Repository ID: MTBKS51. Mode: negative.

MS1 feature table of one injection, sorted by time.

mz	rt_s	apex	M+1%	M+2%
146.889	6	6.6e0	-	-
102.951	8	2.4e1	-	-
178.971	8	8.1e0	-	-
118.993	12	7.1e0	-	-
162.984	12	1.4e1	-	-
116.925	14	2.1e1	-	-
146.937	14	1.5e1	-	-
190.929	14	1.4e1	-	-
262.856	15	8.1e0	-	-
144.905	16	7.1e0	-	-
210.946	16	6.3e0	-	-
178.980	17	1.1e1	-	-
134.988	17	1.0e1	-	-
180.896	17	8.8e0	-	-
173.870	18	1.4e1	-	-
160.891	18	7.1e0	-	-
162.891	19	7.1e0	-	-
150.910	19	6.7e0	-	-
102.946	20	2.1e1	-	-
134.981	20	8.6e0	-	-
207.920	23	6.1e0	-	-
173.876	25	1.4e1	-	-
218.864	25	8.1e0	-	-
118.990	26	9.1e0	-	-
190.927	27	1.8e1	-	-
116.926	28	2.3e1	-	-
206.972	28	1.7e1	-	-
118.995	28	9.1e0	-	-
183.010	30	2.4e1	-	-
134.985	30	8.1e0	-	-
206.967	30	1.4e1	-	-
102.948	32	2.6e1	-	-
103.917	32	9.1e0	-	-
162.889	32	7.2e0	-	-
162.981	32	1.3e1	-	-
101.939	34	6.1e0	-	-
190.925	36	1.9e1	-	-
134.989	37	9.1e0	-	-
156.889	37	6.1e0	-	-
173.867	39	1.2e1	-	-
150.916	39	7.1e0	-	-
118.994	40	2.3e1	-	-
228.966	43	6.3e1	-	-
405.908	43	5.9e1	-	-
961.815	43	5.8e1	-	-
890.787	43	5.7e1	-	-
146.957	43	5.6e1	-	-
956.825	43	5.5e1	-	-
1086.796	43	5.4e1	-	-
558.864	43	5.1e1	-	-
650.838	43	3.7e1	-	-
1134.730	43	2.2e1	-	-
776.801	44	7.4e1	-	-
1203.776	44	6.2e1	-	-
662.824	44	5.8e1	47	-
1004.769	44	5.6e1	88	107
1120.738	44	5.5e1	-	-
1091.797	44	5.3e1	-	-
1221.753	44	5.1e1	-	-
1075.796	44	4.4e1	-	-
102.987	44	3.9e1	-	-
1319.755	44	3.7e1	-	-
1348.709	44	3.5e1	-	-
1201.785	44	3.2e1	-	-
865.801	44	2.7e1	-	-
1561.701	44	2.7e1	-	-
1461.666	44	2.3e1	-	-
959.830	44	7.1e1	-	-
778.804	44	4.8e1	-	-
548.850	44	4.5e1	-	-
198.957	44	2.8e1	-	-
787.787	44	2.8e1	-	-
444.878	46	6.9e1	-	-
575.701	51	6.9e1	-	-
336.816	52	7.3e1	-	-
472.746	52	6.4e1	-	-
107.993	52	5.7e1	-	-
570.735	52	5.3e1	-	-
767.808	52	5.0e1	-	-
128.034	52	6.1e1	-	-
359.971	52	4.1e1	-	-
102.054	53	5.5e1	-	-
605.710	53	4.9e1	-	-
451.782	53	3.1e1	-	-
738.924	54	7.2e1	-	-
355.082	54	3.4e1	-	-
602.736	55	4.9e1	-	-
535.028	55	5.3e1	-	-
567.044	55	3.1e1	-	-
194.938	56	6.6e1	-	-
135.919	56	6.2e1	-	-
659.042	56	5.0e1	-	-
207.045	56	4.2e1	-	-
469.021	56	4.0e1	-	-
549.053	56	3.6e1	-	-
113.025	56	3.2e1	-	-
221.029	57	7.2e1	-	-
433.955	57	5.8e1	-	-
876.031	57	5.2e1	-	-
129.019	57	5.0e1	-	-
891.167	57	3.6e1	-	-
1154.009	57	5.9e1	-	-
323.024	57	5.7e1	-	-
974.004	57	5.4e1	-	-
784.113	57	5.4e1	-	-
594.898	57	5.2e1	-	-
891.932	57	5.1e1	-	-
530.005	57	4.5e1	-	-
656.003	57	4.5e1	-	-
798.011	58	4.7e1	-	-
107.993	58	2.6e1	-	-
254.073	59	7.4e1	-	-
443.009	59	3.9e1	-	-
195.905	59	2.9e1	-	-
824.993	59	2.6e1	-	-
254.077	59	7.4e1	-	-
876.946	59	6.3e1	-	-
346.030	59	5.2e1	-	-
143.045	59	4.7e1	-	-
922.995	59	4.4e1	-	-
700.971	59	4.2e1	-	-
730.832	59	2.3e1	-	-
607.065	59	2.2e1	-	-
840.976	60	3.9e1	-	-
634.857	60	2.8e1	-	-
962.028	60	2.7e1	-	-
960.926	60	2.4e1	-	-
885.005	60	2.4e1	-	-
579.937	60	3.3e1	-	-
481.954	60	3.2e1	-	-
768.783	60	2.6e1	-	-
593.881	60	2.5e1	-	-
406.033	60	2.2e1	-	-
765.804	61	7.3e1	-	-
535.038	61	4.4e1	-	-
224.807	61	3.5e1	-	-
669.820	61	3.2e1	-	-
893.915	61	2.4e1	-	-
901.739	61	2.2e1	-	-
738.915	61	5.2e1	-	-
194.931	61	3.9e1	-	-
554.914	61	1.9e1	-	-
1162.818	61	1.7e1	-	-
323.028	62	4.4e1	-	-
743.026	62	3.0e1	-	-
759.001	63	1.8e1	-	-
839.957	63	1.5e1	-	-
738.930	63	3.8e1	-	-
173.005	63	2.4e1	-	-
248.853	63	2.1e1	-	-
146.043	63	1.8e1	-	-
384.776	63	1.5e1	-	-
162.838	63	1.4e1	-	-
142.996	64	3.3e1	-	-
819.149	64	1.9e1	-	-
617.951	64	2.5e1	-	-
682.790	64	2.0e1	-	-
377.083	65	3.2e1	-	-
186.856	65	1.4e1	-	-
612.953	65	3.2e1	-	-
491.991	65	2.8e1	-	-
751.800	65	1.4e1	-	-
112.987	66	1.4e1	-	-
890.952	67	2.5e1	-	-
492.991	67	1.9e1	-	-
587.022	67	1.4e1	-	-
183.011	67	1.4e1	-	-
787.019	67	6.1e0	-	-
531.887	67	1.5e1	-	-
274.990	67	1.4e1	-	-
354.059	67	7.1e0	-	-
152.896	68	1.8e1	-	-
272.090	69	4.4e1	-	-
261.074	69	1.9e1	-	-
143.041	69	1.3e1	-	-
855.947	69	1.3e1	-	-
145.009	69	1.2e1	-	-
323.023	70	2.8e1	-	-
456.948	70	2.1e1	-	-
195.035	70	6.1e0	-	-
295.895	70	1.4e1	-	-
344.028	71	7.3e1	-	-
436.041	71	3.0e1	-	-
272.085	71	3.6e1	-	-
247.841	71	2.3e1	-	-
129.017	71	1.7e1	-	-
738.913	72	1.3e1	-	-
891.903	72	9.4e0	-	-
176.028	72	8.1e0	-	-
495.936	73	3.0e1	-	-
145.014	73	1.4e1	-	-
191.018	73	8.1e0	-	-
200.943	73	9.8e0	-	-
567.062	73	8.1e0	-	-
323.029	74	2.8e1	-	-
168.886	74	7.1e0	-	-
503.154	75	5.2e1	-	-
137.007	75	4.7e1	-	-
346.034	75	1.4e1	-	-
134.860	75	1.2e1	-	-
532.889	75	7.1e0	-	-
371.946	75	1.2e1	-	-
142.995	76	3.8e1	-	-
572.011	76	2.3e1	-	-
604.052	76	1.9e1	-	-
566.047	76	2.1e1	-	-
112.986	76	1.9e1	-	-
431.955	76	1.1e1	-	-
145.011	77	1.4e1	-	-
341.103	78	4.8e1	-	-
606.055	78	1.8e1	-	-
452.032	78	4.4e1	-	-
152.900	78	2.1e1	-	-
111.004	79	8.6e0	-	-
134.867	79	8.1e0	-	-
245.042	80	8.1e0	-	-
643.165	80	6.4e1	25	-
346.052	80	5.3e1	-	-
163.058	80	3.3e1	-	-
127.048	80	6.1e0	-	-
111.009	81	9.1e0	-	-
789.007	81	1.5e1	-	-
640.941	81	9.1e0	-	-
361.020	82	4.4e1	-	-
161.982	82	1.7e1	-	-
540.923	82	1.2e1	-	-
892.921	82	1.1e1	-	-
287.957	82	6.1e0	-	-
323.031	83	9.3e0	-	-
458.974	83	2.2e1	-	-
183.014	83	1.5e1	-	-
441.997	84	2.6e1	-	-
739.057	84	1.5e1	-	-
228.101	84	7.8e0	-	-
137.006	84	4.3e1	-	-
602.981	84	1.5e1	-	-
457.967	85	4.4e1	-	-
346.031	85	3.8e1	-	-
347.039	85	1.0e1	-	-
757.996	86	2.3e1	-	-
620.011	86	2.2e1	-	-
1102.064	86	1.3e1	-	-
714.026	86	1.1e1	-	-
399.977	86	9.1e0	-	-
493.947	86	5.5e1	18	-
741.019	86	5.0e1	-	-
802.994	86	2.7e1	-	-
111.009	86	1.9e1	-	-
755.996	87	5.5e1	-	-
330.035	87	3.9e1	-	-
273.092	87	3.5e1	-	-
1152.032	87	7.1e0	-	-
338.062	87	6.1e1	-	-
441.998	87	3.6e1	-	-
743.019	87	2.7e1	-	-
177.034	87	2.5e1	-	-
392.022	87	9.1e0	-	-
891.900	87	8.1e0	-	-
689.065	88	6.1e1	34	-
404.043	88	6.0e1	-	-
230.951	88	2.8e1	-	-
664.056	88	2.6e1	-	-
135.054	88	1.7e1	-	-
637.109	88	6.1e1	-	-
160.008	88	5.0e1	-	-
457.950	88	4.6e1	-	-
996.145	88	1.8e1	-	-
494.935	88	1.7e1	-	-
805.015	88	1.4e1	-	-
833.036	88	1.1e1	-	-
914.274	88	1.0e1	-	-
166.102	88	9.1e0	-	-
1010.174	88	8.9e0	-	-
669.074	89	5.0e1	-	-
1025.113	89	4.5e1	-	-
362.007	89	4.1e1	-	-
613.159	89	2.2e1	-	-
1011.106	89	2.2e1	-	-
459.944	89	1.3e1	-	-
767.032	89	1.2e1	-	-
593.888	89	1.2e1	-	-
1102.035	89	1.2e1	-	-
179.043	89	6.8e1	-	-
354.057	89	3.7e1	-	-
1027.094	89	1.9e1	-	-
1066.060	89	1.2e1	-	-
232.959	89	8.1e0	-	-
741.010	90	4.9e1	48	-
765.039	90	2.2e1	-	-
146.042	90	1.5e1	-	-
801.016	90	9.1e0	-	-
969.182	90	5.8e1	30	-
718.011	90	5.8e1	-	-
721.028	90	2.5e1	-	-
551.006	90	1.8e1	-	-
179.999	90	8.1e0	-	-
191.018	91	5.3e1	-	-
815.976	91	1.8e1	-	-
718.026	91	5.7e1	-	-
638.015	91	2.2e1	-	-
541.044	92	4.8e1	-	-
855.945	92	1.2e1	-	-
1024.125	92	7.2e1	72	-
760.070	92	2.2e1	-	-
1060.068	92	1.4e1	-	-
357.808	93	1.4e1	-	-
589.987	93	1.4e1	-	-
111.007	93	5.1e1	-	-
227.019	93	1.0e1	-	-
565.037	94	5.4e1	-	-
1154.014	94	2.5e1	-	-
410.942	94	1.6e1	-	-
358.480	94	1.0e1	-	-
247.864	94	6.1e0	-	-
341.112	95	2.0e1	-	-
274.986	95	4.7e1	-	-
458.957	95	2.4e1	-	-
523.001	95	1.6e1	-	-
330.971	95	1.0e1	-	-
565.045	96	5.0e1	-	-
587.997	96	3.1e1	-	-
640.918	96	2.7e1	-	-
186.860	96	9.1e0	-	-
477.956	97	1.6e1	-	-
357.642	97	1.5e1	-	-
191.014	97	1.9e1	-	-
128.930	97	6.1e0	-	-
890.933	98	2.3e1	-	-
525.013	98	2.2e1	-	-
509.897	98	1.2e1	-	-
372.034	98	3.1e1	-	-
152.898	98	2.1e1	-	-
183.012	98	2.1e1	-	-
1155.995	98	1.0e1	-	-
345.907	99	3.7e1	-	-
511.983	99	6.2e1	-	-
410.934	99	3.3e1	-	-
795.057	99	1.0e1	-	-
574.015	100	1.3e1	-	-
892.956	100	1.0e1	-	-
527.959	100	3.9e1	-	-
240.997	100	2.5e1	-	-
1114.073	100	2.3e1	-	-
868.933	100	2.1e1	-	-
111.006	100	1.5e1	-	-
740.029	101	3.1e1	-	-
475.928	101	1.4e1	-	-
248.848	101	6.6e1	-	-
511.989	101	6.2e1	-	-
891.161	101	3.0e1	-	-
743.004	101	2.7e1	-	-
1133.027	101	2.6e1	-	-
195.974	101	2.5e1	-	-
497.996	101	1.8e1	-	-
773.971	101	1.8e1	-	-
226.877	101	1.7e1	-	-
356.001	101	1.2e1	-	-
162.895	101	8.1e0	-	-
1131.991	102	7.3e1	-	-
637.093	102	3.3e1	-	-
290.981	102	2.5e1	-	-
1166.968	102	1.4e1	-	-
145.055	102	1.1e1	-	-
459.931	102	1.1e1	-	-
487.905	102	8.7e0	-	-
223.841	102	8.1e0	-	-
358.476	102	7.4e1	-	-
116.016	102	5.2e1	-	-
428.943	102	4.5e1	-	-
195.034	102	4.2e1	-	-
692.008	102	3.2e1	-	-
508.898	102	3.1e1	-	-
227.019	102	2.7e1	-	-
1138.015	102	2.6e1	50	-
610.892	102	2.6e1	-	-
402.927	102	2.1e1	-	-
1100.027	102	1.9e1	-	-
637.110	102	1.8e1	-	-
1135.005	102	1.6e1	-	-
446.919	102	1.3e1	-	-
540.908	102	1.2e1	-	-
372.043	102	1.0e1	-	-
163.990	102	8.7e0	-	-
456.943	103	6.6e1	-	-
358.592	103	3.4e1	-	-
1135.998	103	3.0e1	-	-
1134.017	103	2.6e1	-	-
115.001	103	1.6e1	-	-
359.378	103	1.5e1	-	-
740.040	104	4.2e1	-	-
1152.997	104	2.8e1	-	-
179.996	104	2.8e1	-	-
247.844	104	1.9e1	-	-
431.954	104	6.1e0	-	-
227.022	104	2.7e1	-	-
774.975	104	2.3e1	-	-
1127.976	104	1.5e1	-	-
905.873	104	1.3e1	-	-
101.027	104	8.1e0	-	-
359.897	105	1.3e1	-	-
